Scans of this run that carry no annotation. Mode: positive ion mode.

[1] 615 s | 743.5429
{"peaks": {"380.2556": 6768,"409.2744": 9209,"438.2951": 9458,"467.3163": 10000,"496.3392": 6499,"525.3638": 7124,"583.4064": 6113,"621.4343": 7432,"679.4749": 7388,"737.5193": 9160}}

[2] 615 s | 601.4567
{"peaks": {"315.1601": 595,"317.1779": 10000,"318.1835": 1405,"319.1936": 6514,"320.1957": 918,"321.2467": 2568,"532.4876": 904,"598.4872": 604,"599.4543": 1107,"601.4531": 5781}}

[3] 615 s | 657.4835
{"peaks": {"401.2382": 507,"403.2455": 228,"590.5218": 296,"593.4785": 116,"653.9812": 126,"654.4584": 405,"654.5447": 396,"655.4667": 676,"655.5200": 1454,"657.4837": 10000}}

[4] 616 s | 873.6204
{"peaks": {"186.1290": 51,"389.2607": 52,"447.3025": 61,"505.3457": 73,"563.3858": 72,"621.4351": 76,"679.4789": 71,"737.5195": 62,"873.6222": 10000}}

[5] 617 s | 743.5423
{"peaks": {"380.2531": 8413,"389.2598": 7251,"409.2790": 8428,"438.2990": 7739,"467.3181": 8774,"496.3415": 10000,"525.3602": 8398,"679.4736": 8169,"737.5173": 8657,"741.5341": 7690}}

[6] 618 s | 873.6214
{"peaks": {"186.1277": 63,"447.3007": 61,"505.3443": 52,"563.3895": 71,"621.4296": 110,"679.4811": 58,"737.5159": 66,"873.6216": 10000}}

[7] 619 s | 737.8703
{"peaks": {"380.2530": 5879,"409.2740": 6782,"438.2979": 10000,"447.2994": 3821,"467.3200": 7671,"496.3389": 7769,"525.3594": 5269,"554.3828": 4683,"734.5460": 4309,"735.5509": 3970}}

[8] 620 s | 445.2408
{"peaks": {"179.0721": 305,"259.0414": 472,"315.1015": 542,"333.1140": 290,"389.1786": 542,"402.3829": 1144,"403.3908": 362,"407.3366": 305,"443.3443": 10000,"445.2433": 1003}}

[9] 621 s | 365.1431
{"peaks": {"90.9792": 1984,"105.0374": 210,"158.9667": 882,"226.9567": 434,"243.1010": 574,"363.2183": 248,"365.1420": 10000}}

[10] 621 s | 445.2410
{"peaks": {"179.0729": 545,"259.0391": 358,"315.1049": 543,"333.1167": 363,"389.1747": 620,"402.3812": 855,"407.3355": 473,"442.4490": 403,"443.3433": 10000,"445.2401": 1312}}

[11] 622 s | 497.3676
{"peaks": {"90.9795": 3250,"133.0265": 10000,"158.9672": 3665,"226.9557": 3245,"409.3136": 1224,"476.4352": 6899,"477.4373": 2822,"494.4481": 5610,"495.4482": 3000,"497.3655": 8955}}

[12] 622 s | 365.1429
{"peaks": {"90.9789": 1725,"105.0364": 640,"158.9667": 1321,"184.8910": 176,"226.9577": 282,"243.1041": 460,"363.1843": 205,"363.3845": 273,"365.1429": 10000}}

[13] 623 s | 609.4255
{"peaks": {"104.9950": 82,"133.0243": 146,"294.1843": 81,"471.3529": 929,"472.3478": 177,"590.5164": 81,"606.4738": 413,"607.4021": 104,"607.4719": 437,"609.4257": 10000}}

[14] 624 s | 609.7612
{"peaks": {"315.1620": 110,"409.2827": 67,"471.3505": 366,"472.3583": 93,"505.3459": 89,"590.0858": 100,"606.4847": 248,"607.4064": 120,"607.4769": 230,"609.7606": 10000}}

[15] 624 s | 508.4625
{"peaks": {"142.9417": 498,"201.0915": 532,"386.3892": 624,"488.4360": 1736,"489.4388": 676,"490.4518": 5752,"491.4529": 2450,"492.4571": 790,"506.4462": 2195,"508.4627": 10000}}

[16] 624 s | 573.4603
{"peaks": {"166.1252": 1198,"261.1516": 9546,"262.1539": 2330,"289.1825": 1704,"291.1959": 765,"317.2152": 685,"337.1085": 981,"570.5098": 938,"571.4399": 1260,"573.4601": 10000}}

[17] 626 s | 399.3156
{"peaks": {"90.9774": 190,"129.9875": 347,"379.3164": 190,"396.4613": 1137,"397.2978": 300,"397.4710": 539,"399.3151": 10000}}

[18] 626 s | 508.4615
{"peaks": {"386.3859": 474,"488.4352": 1772,"489.4395": 746,"490.4507": 4641,"491.4540": 2520,"492.4561": 395,"505.3513": 306,"505.4214": 472,"506.4463": 1416,"508.4623": 10000}}

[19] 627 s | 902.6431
{"peaks": {"117.0919": 71,"389.2558": 56,"447.3001": 77,"621.4305": 102,"679.4676": 60,"737.5175": 96,"899.6241": 59,"900.6239": 52,"900.6699": 54,"902.6420": 10000}}

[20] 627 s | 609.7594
{"peaks": {"301.1473": 51,"389.2582": 60,"447.3005": 81,"505.3468": 73,"606.4923": 74,"607.4810": 93,"609.7595": 10000}}

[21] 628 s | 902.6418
{"peaks": {"99.0822": 58,"157.1062": 56,"186.1277": 59,"505.3429": 51,"563.3831": 64,"564.3918": 63,"621.4307": 85,"679.4765": 92,"737.5233": 50,"902.6416": 10000}}

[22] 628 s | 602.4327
{"peaks": {"315.1617": 10000,"319.1947": 1772,"321.2458": 5386,"343.2296": 2959,"389.2577": 2267,"409.2738": 2491,"438.2950": 2448,"447.3008": 2520,"599.4406": 6069,"600.4445": 2458}}

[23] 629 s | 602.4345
{"peaks": {"315.1605": 2155,"321.2455": 10000,"322.2489": 1036,"323.2620": 1509,"343.2263": 895,"389.2569": 959,"409.2757": 745,"467.3151": 698,"599.4393": 2294,"600.4520": 1056}}

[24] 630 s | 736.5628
{"peaks": {"380.2549": 547,"409.2722": 471,"438.2952": 555,"438.7991": 578,"454.3012": 402,"467.3167": 621,"496.3403": 637,"525.3569": 406,"733.5326": 715,"736.5612": 10000}}

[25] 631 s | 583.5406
{"peaks": {"135.1197": 1841,"139.1135": 1321,"149.1352": 1831,"153.1302": 1533,"163.1506": 1348,"247.2464": 5054,"248.2498": 1071,"265.2575": 10000,"266.2597": 2266,"283.2679": 3389}}

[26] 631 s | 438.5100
{"peaks": {"270.3202": 182,"436.3251": 176,"436.4021": 4968,"438.5121": 10000}}

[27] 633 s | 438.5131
{"peaks": {"435.3871": 185,"436.4017": 5786,"438.5117": 10000}}

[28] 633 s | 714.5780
{"peaks": {"158.0850": 847,"215.1835": 985,"304.1984": 714,"321.2632": 1050,"339.2749": 3027,"340.2772": 656,"414.3077": 10000,"415.3106": 2715,"711.5486": 1758,"712.5527": 532}}

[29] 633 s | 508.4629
{"peaks": {"250.2572": 1003,"284.3038": 735,"386.3821": 1694,"488.4354": 1760,"489.4433": 943,"490.4474": 6338,"491.4574": 2051,"492.4597": 746,"506.4441": 2484,"508.4614": 10000}}

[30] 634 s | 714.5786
{"peaks": {"158.0845": 866,"161.1337": 643,"215.1820": 1096,"321.2645": 1168,"339.2731": 3069,"340.2762": 891,"414.3071": 10000,"415.3110": 3091,"711.5494": 1780,"712.5500": 637}}

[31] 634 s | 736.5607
{"peaks": {"389.2551": 264,"409.2780": 389,"438.2959": 460,"454.2984": 268,"467.3172": 457,"496.3335": 500,"525.3595": 373,"554.3904": 264,"733.5367": 458,"736.5604": 10000}}

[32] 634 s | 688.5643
{"peaks": {"158.0849": 1204,"229.1666": 1232,"321.2619": 1742,"339.2737": 4121,"401.2354": 8833,"402.2386": 2223,"414.3074": 10000,"415.3093": 4104,"685.5140": 6592,"686.5189": 3096}}

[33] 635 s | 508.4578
{"peaks": {"147.0434": 520,"386.3859": 972,"488.4337": 1428,"489.4380": 547,"490.4499": 4885,"491.4535": 1901,"492.4623": 500,"505.4420": 337,"506.4450": 2202,"508.4607": 10000}}

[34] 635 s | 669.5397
{"peaks": {"158.0827": 273,"339.2794": 715,"340.2809": 342,"383.2236": 308,"414.3093": 1299,"599.4718": 525,"666.5289": 359,"667.4591": 571,"667.5465": 791,"669.5396": 10000}}

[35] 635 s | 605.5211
{"peaks": {"319.1931": 468,"321.2464": 375,"323.2614": 3613,"324.2629": 769,"409.2773": 400,"438.2948": 421,"447.2981": 388,"602.4984": 437,"603.4775": 1105,"605.5220": 10000}}

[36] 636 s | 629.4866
{"peaks": {"315.1604": 324,"317.1773": 10000,"318.1813": 1829,"319.1891": 312,"344.2621": 713,"345.2476": 460,"609.4276": 250,"626.5168": 1654,"627.5156": 1089,"629.4852": 3472}}

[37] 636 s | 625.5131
{"peaks": {"317.1774": 4434,"318.1810": 423,"344.2626": 698,"477.9966": 531,"540.0158": 1385,"558.0244": 394,"622.0392": 10000,"623.0422": 2842,"623.4851": 383,"625.5097": 3938}}

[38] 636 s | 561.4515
{"peaks": {"90.9783": 327,"235.1355": 436,"262.2573": 211,"264.2733": 234,"541.4958": 216,"558.4097": 263,"558.4786": 588,"559.4008": 552,"559.4379": 1088,"561.4523": 10000}}

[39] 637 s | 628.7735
{"peaks": {"315.1613": 460,"317.1775": 7206,"318.1817": 1057,"344.2612": 742,"345.2635": 253,"609.4241": 290,"609.7567": 253,"625.5124": 2593,"626.5157": 1753,"628.7720": 10000}}

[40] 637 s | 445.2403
{"peaks": {"179.0671": 477,"259.0397": 278,"277.0514": 237,"315.1040": 457,"333.1164": 287,"389.1806": 573,"442.4513": 378,"443.3424": 10000,"443.4472": 235,"445.2404": 1450}}

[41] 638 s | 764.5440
{"peaks": {"438.2961": 144,"744.8584": 1439,"745.1921": 1583,"745.5288": 881,"745.8643": 528,"746.1855": 180,"761.5737": 296,"762.1281": 145,"762.5496": 310,"764.5406": 10000}}

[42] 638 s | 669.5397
{"peaks": {"158.9687": 313,"333.1699": 291,"383.2275": 502,"385.2403": 301,"629.3868": 1147,"630.3871": 529,"666.4697": 336,"666.5479": 392,"667.5217": 783,"669.5391": 10000}}

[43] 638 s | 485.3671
{"peaks": {"100.1131": 2040,"104.9937": 676,"119.0103": 1826,"133.0260": 8638,"134.0300": 668,"397.3094": 896,"398.3198": 600,"483.4402": 2006,"485.3639": 10000}}

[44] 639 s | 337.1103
{"peaks": {"267.1636": 153,"335.1879": 1078,"337.1111": 10000}}

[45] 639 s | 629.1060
{"peaks": {"315.1603": 159,"317.1780": 2256,"318.1819": 424,"344.2648": 206,"447.2971": 97,"625.5115": 546,"626.5143": 583,"627.4672": 285,"627.5120": 283,"629.1066": 10000}}

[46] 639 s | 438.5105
{"peaks": {"435.3909": 171,"436.4015": 5186,"438.5103": 10000}}

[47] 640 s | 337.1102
{"peaks": {"335.1899": 1345,"335.2277": 177,"337.1101": 10000}}

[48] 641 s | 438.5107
{"peaks": {"435.3907": 196,"436.4009": 5229,"438.5108": 10000}}

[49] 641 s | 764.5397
{"peaks": {"467.3201": 159,"699.5037": 431,"700.5087": 123,"744.8580": 606,"745.1984": 757,"745.5313": 401,"761.5800": 140,"762.1337": 137,"762.5543": 153,"764.5417": 10000}}

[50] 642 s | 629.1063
{"peaks": {"317.1774": 1127,"318.1804": 237,"447.2999": 56,"625.5129": 202,"626.5131": 229,"627.4700": 73,"627.5146": 111,"629.1062": 10000}}

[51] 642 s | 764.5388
{"peaks": {"409.2712": 110,"699.5048": 312,"744.8531": 498,"745.1945": 536,"745.5302": 363,"745.8531": 137,"761.5743": 109,"762.1300": 114,"762.5384": 172,"764.5414": 10000}}

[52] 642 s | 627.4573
{"peaks": {"317.1771": 10000,"318.1820": 1633,"344.2623": 340,"389.2591": 401,"409.2739": 298,"409.7768": 317,"447.3033": 624,"467.3160": 315,"621.4249": 302,"625.5118": 6470}}

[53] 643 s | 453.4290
{"peaks": {"187.0383": 119,"450.3301": 79,"450.4168": 1349,"451.2694": 71,"451.4197": 999,"453.4286": 10000}}

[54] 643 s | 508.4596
{"peaks": {"144.0845": 621,"386.3853": 941,"488.4320": 989,"489.4435": 583,"490.4493": 5215,"491.4553": 2188,"492.4507": 449,"505.4445": 316,"506.4435": 1393,"508.4609": 10000}}

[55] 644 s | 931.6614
{"peaks": {"186.1272": 96,"505.3374": 65,"563.3814": 80,"679.4767": 54,"795.5559": 65,"931.6603": 10000}}

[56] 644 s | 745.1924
{"peaks": {"419.2619": 816,"612.4660": 442,"675.5007": 553,"699.5082": 2222,"700.5109": 964,"701.5131": 690,"741.5281": 1069,"742.5458": 927,"743.5535": 1006,"745.1926": 10000}}

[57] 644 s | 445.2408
{"peaks": {"179.0694": 576,"389.1784": 734,"442.4526": 256,"443.2219": 247,"443.3412": 10000,"443.4522": 238,"445.2444": 1262}}

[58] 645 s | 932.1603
{"peaks": {"505.3411": 73,"621.4322": 59,"930.6390": 101,"932.1604": 10000}}

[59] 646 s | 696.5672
{"peaks": {"158.0827": 696,"240.1644": 555,"323.2769": 3040,"324.2841": 1097,"341.2888": 5303,"342.2932": 1101,"401.2376": 790,"416.2670": 580,"416.3214": 10000,"417.3310": 1985}}

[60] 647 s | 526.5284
{"peaks": {"242.2516": 951,"252.2707": 2981,"256.2644": 2849,"266.2877": 799,"270.2835": 5312,"271.2869": 1653,"284.2976": 1582,"508.5153": 10000,"509.5180": 2856,"523.4788": 1470}}

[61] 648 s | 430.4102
{"peaks": {"90.9783": 1451,"135.1185": 726,"137.1325": 747,"147.1193": 1041,"149.1356": 800,"158.9647": 1451,"161.1336": 742,"226.9536": 742,"397.3871": 1456,"430.4114": 10000}}

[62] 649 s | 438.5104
{"peaks": {"214.2538": 265,"435.3885": 246,"436.4015": 6567,"438.5093": 10000}}

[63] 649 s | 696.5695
{"peaks": {"158.0860": 629,"177.1668": 752,"323.2763": 2439,"324.2852": 712,"341.2905": 3176,"342.2912": 1595,"401.2363": 809,"416.3206": 10000,"417.3242": 2155,"694.5140": 621}}

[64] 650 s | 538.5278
{"peaks": {"236.2410": 213,"252.2726": 1307,"256.2683": 205,"264.2726": 10000,"265.2751": 2205,"282.2833": 1893,"283.2865": 296,"520.5183": 383}}

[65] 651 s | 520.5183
{"peaks": {"252.2730": 1185,"256.2698": 423,"264.2719": 10000,"265.2775": 2137,"282.2832": 2148,"283.2879": 598,"502.4117": 243,"504.4644": 975,"505.4681": 417,"517.3802": 380}}

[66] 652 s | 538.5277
{"peaks": {"236.2413": 224,"252.2725": 1234,"253.2755": 226,"264.2724": 10000,"265.2757": 2184,"282.2834": 1753,"283.2859": 341,"520.5178": 257}}

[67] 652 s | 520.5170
{"peaks": {"252.2723": 941,"264.2722": 10000,"265.2766": 1630,"282.2830": 1833,"283.2899": 464,"502.4508": 447,"504.4659": 4753,"505.4644": 1345,"517.3798": 442,"517.4670": 415}}

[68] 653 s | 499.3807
{"peaks": {"90.9790": 1088,"112.0876": 895,"133.0255": 10000,"134.0296": 690,"158.9678": 1481,"386.3843": 612,"411.3235": 984,"497.3301": 684,"497.4558": 2930,"499.3813": 8599}}

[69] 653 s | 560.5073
{"peaks": {"133.0262": 505,"264.2731": 982,"386.3838": 437,"486.3968": 397,"499.3806": 1107,"513.4870": 654,"557.4336": 690,"557.4843": 2742,"558.4921": 1881,"560.5089": 10000}}

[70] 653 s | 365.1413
{"peaks": {"90.9790": 1954,"105.0363": 438,"158.9668": 1234,"163.0806": 202,"226.9542": 605,"243.1041": 703,"363.2241": 264,"365.1414": 10000}}

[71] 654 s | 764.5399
{"peaks": {"409.2718": 62,"409.7729": 65,"438.2950": 96,"467.3157": 113,"467.8191": 57,"496.3351": 108,"525.3571": 54,"554.3811": 60,"762.5310": 65,"764.5402": 10000}}

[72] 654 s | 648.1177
{"peaks": {"337.1095": 953,"338.1133": 147,"380.2514": 85,"628.7700": 90,"629.1037": 72,"645.5060": 141,"646.5254": 102,"648.1189": 10000}}

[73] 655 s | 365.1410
{"peaks": {"90.9784": 1818,"105.0335": 194,"158.9657": 1050,"161.0190": 186,"226.9552": 365,"243.1030": 591,"365.1412": 10000}}

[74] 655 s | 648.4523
{"peaks": {"337.1092": 684,"338.1139": 95,"438.2944": 52,"447.2974": 56,"645.5150": 76,"646.5108": 51,"648.4523": 10000}}

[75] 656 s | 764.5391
{"peaks": {"409.2761": 92,"438.2946": 61,"467.3136": 73,"467.8202": 63,"496.3377": 96,"525.3602": 59,"554.3793": 62,"762.3269": 65,"762.5347": 62,"764.5392": 10000}}

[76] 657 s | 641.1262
{"peaks": {"317.1783": 6177,"389.2577": 2925,"409.2711": 4331,"438.2960": 3333,"496.3369": 3032,"638.1046": 8223,"638.4395": 10000,"638.7692": 5659,"638.9597": 3071,"639.5270": 2986}}

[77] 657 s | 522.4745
{"peaks": {"264.2717": 698,"282.2809": 385,"502.4530": 275,"504.4641": 6743,"505.4675": 2815,"506.4697": 413,"519.8372": 521,"520.4218": 1281,"520.4559": 873,"522.4742": 10000}}

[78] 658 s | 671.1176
{"peaks": {"226.9541": 226,"606.5510": 279,"647.4503": 298,"648.1174": 9727,"648.4530": 10000,"648.7870": 7188,"649.1215": 3088,"649.4569": 1227,"649.7904": 403,"669.5232": 437}}

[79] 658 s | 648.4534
{"peaks": {"337.1094": 405,"338.1134": 61,"648.4531": 10000}}

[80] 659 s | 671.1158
{"peaks": {"648.1189": 9277,"648.4539": 10000,"648.7886": 6636,"649.0457": 205,"649.1229": 3071,"649.4561": 1031,"649.7955": 307,"669.5219": 310}}

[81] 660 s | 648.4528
{"peaks": {"337.1098": 363,"648.4526": 10000}}

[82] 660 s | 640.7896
{"peaks": {"380.2546": 6528,"389.2569": 5181,"409.2756": 8047,"409.7750": 4473,"438.2936": 9697,"447.3018": 5234,"467.3162": 6396,"496.3368": 5391,"638.4538": 10000,"638.9603": 4961}}

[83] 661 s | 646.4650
{"peaks": {"117.0931": 2922,"337.1094": 10000,"438.2946": 3267,"447.3009": 4099,"496.3357": 2321,"505.3434": 3315,"563.3834": 3647,"621.4247": 2942,"643.5014": 2869,"644.5072": 2333}}

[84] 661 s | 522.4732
{"peaks": {"502.4474": 363,"504.4636": 6709,"505.4659": 2510,"506.4644": 360,"519.3417": 340,"519.4357": 172,"520.4239": 2058,"522.4741": 10000}}

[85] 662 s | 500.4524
{"peaks": {"90.9782": 2156,"158.9663": 3188,"226.9549": 2297,"424.3961": 1549,"425.3936": 793,"442.4111": 10000,"443.4142": 3574,"497.4558": 3542,"498.4551": 1969,"500.4527": 5684}}

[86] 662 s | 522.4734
{"peaks": {"502.4566": 306,"503.4529": 234,"504.4641": 6655,"505.4677": 2986,"506.4679": 683,"519.3391": 301,"519.4711": 172,"519.8404": 166,"520.4241": 2054,"522.4744": 10000}}

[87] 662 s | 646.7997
{"peaks": {"337.1095": 10000,"389.2577": 1895,"409.2761": 2032,"438.2937": 2341,"447.3022": 2136,"467.3153": 2042,"505.3423": 2146,"563.3824": 2179,"621.4240": 1937,"644.5081": 1914}}

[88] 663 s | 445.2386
{"peaks": {"90.9788": 224,"179.0708": 557,"259.0370": 405,"315.0975": 730,"333.1095": 327,"343.1693": 333,"389.1759": 563,"442.4452": 376,"443.3407": 10000,"445.2397": 1498}}

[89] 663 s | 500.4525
{"peaks": {"90.9779": 2035,"112.0876": 793,"158.9669": 3523,"226.9541": 2512,"424.3985": 1201,"442.4117": 10000,"443.4137": 3481,"497.4544": 4463,"498.4567": 2964,"500.4542": 4702}}

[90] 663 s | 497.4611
{"peaks": {"90.9784": 1826,"112.0887": 1960,"158.9659": 3235,"226.9554": 2347,"386.3814": 1160,"424.4032": 1152,"442.4106": 10000,"443.4140": 2135,"465.4257": 1021,"494.4654": 1187}}

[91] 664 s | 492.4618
{"peaks": {"158.9681": 141,"226.9539": 162,"386.3769": 174,"465.4340": 217,"476.4234": 171,"489.3495": 143,"489.3869": 219,"489.4321": 314,"490.4474": 1523,"492.4631": 10000}}

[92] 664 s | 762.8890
{"peaks": {"409.2707": 4939,"438.2954": 4329,"438.7943": 5967,"467.3152": 9546,"496.3402": 7139,"525.3583": 7783,"554.3802": 4573,"759.5358": 5376,"759.5788": 5254,"760.5589": 10000}}

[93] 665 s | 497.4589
{"peaks": {"90.9780": 1063,"112.0890": 1063,"158.9657": 1755,"226.9556": 1155,"424.4012": 1368,"425.3863": 745,"442.4098": 10000,"443.4144": 2554,"465.4315": 870,"497.4545": 5244}}

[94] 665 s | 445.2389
{"peaks": {"158.9661": 422,"179.0696": 590,"259.0384": 500,"315.1008": 595,"333.1096": 274,"343.1648": 224,"389.1765": 700,"442.4460": 433,"443.3407": 10000,"445.2364": 1942}}

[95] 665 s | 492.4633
{"peaks": {"489.3393": 156,"489.3653": 234,"489.4309": 274,"490.3507": 178,"490.4479": 1023,"492.4631": 10000}}

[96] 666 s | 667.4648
{"peaks": {"226.9547": 486,"648.1202": 3319,"648.4513": 3145,"648.7849": 2347,"649.1251": 902,"664.4814": 1120,"664.5334": 658,"665.4794": 468,"665.5365": 650,"667.4645": 10000}}

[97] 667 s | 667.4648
{"peaks": {"158.9650": 207,"226.9539": 179,"648.1168": 1842,"648.4494": 2017,"648.7858": 855,"649.1202": 601,"664.4783": 872,"665.4781": 434,"665.5291": 357,"667.4663": 10000}}

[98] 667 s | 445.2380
{"peaks": {"107.9701": 352,"158.9669": 367,"179.0692": 435,"259.0377": 748,"315.0986": 673,"389.1764": 981,"442.4434": 449,"443.3397": 10000,"443.4536": 336,"445.2401": 2196}}

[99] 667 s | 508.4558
{"peaks": {"124.1141": 523,"147.0395": 676,"386.3836": 812,"488.4316": 590,"490.4482": 10000,"491.4482": 3623,"505.4182": 839,"505.4616": 878,"506.4472": 1820,"508.4598": 9014}}

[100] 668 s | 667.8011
{"peaks": {"226.9550": 138,"389.2519": 93,"648.1169": 1027,"648.4547": 942,"648.7864": 703,"649.1296": 140,"664.4802": 368,"665.4832": 193,"665.5562": 244,"667.8003": 10000}}

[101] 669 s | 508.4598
{"peaks": {"147.0393": 603,"475.4125": 504,"488.4321": 599,"490.4469": 9834,"491.4524": 4299,"492.4598": 985,"505.3665": 554,"505.4236": 1267,"506.4402": 1638,"508.4576": 10000}}

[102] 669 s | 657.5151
{"peaks": {"315.1600": 970,"317.1769": 10000,"318.1804": 1262,"438.3023": 606,"447.2982": 572,"496.3332": 582,"654.5483": 2795,"655.5082": 1114,"655.5452": 1614,"657.5167": 3838}}

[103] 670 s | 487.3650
{"peaks": {"90.9781": 327,"100.1136": 582,"216.9238": 317,"226.9525": 280,"485.3471": 560,"487.3662": 10000}}

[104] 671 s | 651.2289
{"peaks": {"337.1090": 2216,"338.1133": 519,"513.3985": 237,"648.1177": 8765,"648.4525": 10000,"648.7855": 6494,"649.1193": 2527,"649.4561": 886}}

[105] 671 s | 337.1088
{"peaks": {"335.1895": 1160,"337.1084": 10000}}

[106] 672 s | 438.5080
{"peaks": {"435.3873": 222,"436.3988": 9697,"438.5089": 10000}}

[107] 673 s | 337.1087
{"peaks": {"335.1868": 1199,"337.1093": 10000}}

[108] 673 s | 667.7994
{"peaks": {"648.1147": 59,"648.4559": 55,"665.5452": 53,"667.7995": 10000}}

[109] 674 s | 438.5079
{"peaks": {"436.2650": 253,"436.4001": 10000,"436.4581": 365,"438.5095": 9497}}

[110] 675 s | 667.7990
{"peaks": {"666.7920": 104,"667.1315": 113,"667.4643": 8921,"667.5538": 78,"667.6333": 78,"667.7988": 10000,"667.9860": 57,"668.1331": 6826}}

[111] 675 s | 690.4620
{"peaks": {"667.4638": 8135,"667.7987": 10000,"668.1328": 6143,"668.4695": 2952,"668.8007": 1039,"669.1368": 351,"687.5256": 429,"688.5388": 265}}

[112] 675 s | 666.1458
{"peaks": {"226.9536": 2742,"380.2523": 2479,"409.2739": 2461,"438.2942": 3167,"447.2984": 2317,"467.3178": 2998,"563.3830": 2224,"621.4272": 2786,"663.4735": 10000,"664.4751": 5171}}

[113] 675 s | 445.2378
{"peaks": {"124.0780": 258,"179.0680": 406,"259.0341": 322,"315.1035": 875,"333.1119": 326,"389.1776": 698,"442.4432": 497,"443.3402": 10000,"443.4511": 326,"445.2393": 1661}}

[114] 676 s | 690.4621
{"peaks": {"667.4649": 9507,"667.7991": 10000,"668.1342": 6777,"668.4683": 3303,"668.8021": 1406,"669.1355": 366,"687.4820": 238,"687.5562": 359,"688.5322": 204}}

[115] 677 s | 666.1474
{"peaks": {"380.2503": 2104,"389.2561": 2271,"447.3014": 2534,"467.3173": 2250,"505.3393": 1866,"563.3792": 2074,"621.4232": 2146,"663.4719": 10000,"664.4783": 4001,"664.5355": 2109}}

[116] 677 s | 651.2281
{"peaks": {"226.9561": 409,"337.1087": 10000,"338.1119": 1942,"339.1141": 285,"648.1169": 2600,"648.4524": 2981,"648.7850": 2152,"649.1227": 703,"649.4623": 448,"649.5389": 330}}

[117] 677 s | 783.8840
{"peaks": {"226.9543": 215,"667.4668": 209,"667.8049": 197,"764.2031": 3108,"764.5388": 3032,"764.8731": 2563,"765.2058": 665,"782.0529": 227,"782.3067": 291,"783.8854": 10000}}

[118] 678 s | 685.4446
{"peaks": {"667.3612": 64,"667.4650": 2391,"667.7995": 2249,"668.1331": 1038,"668.4695": 218,"683.5493": 82,"685.4443": 10000}}

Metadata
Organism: Homo sapiens
Instrument: impact
Preparation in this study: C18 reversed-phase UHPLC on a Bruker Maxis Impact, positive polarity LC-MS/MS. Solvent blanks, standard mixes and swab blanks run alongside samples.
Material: Urine
Method: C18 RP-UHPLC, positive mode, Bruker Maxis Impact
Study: SEED - Disease-associated microbial species, for disease diagnosis and preventionof Type I diabetes
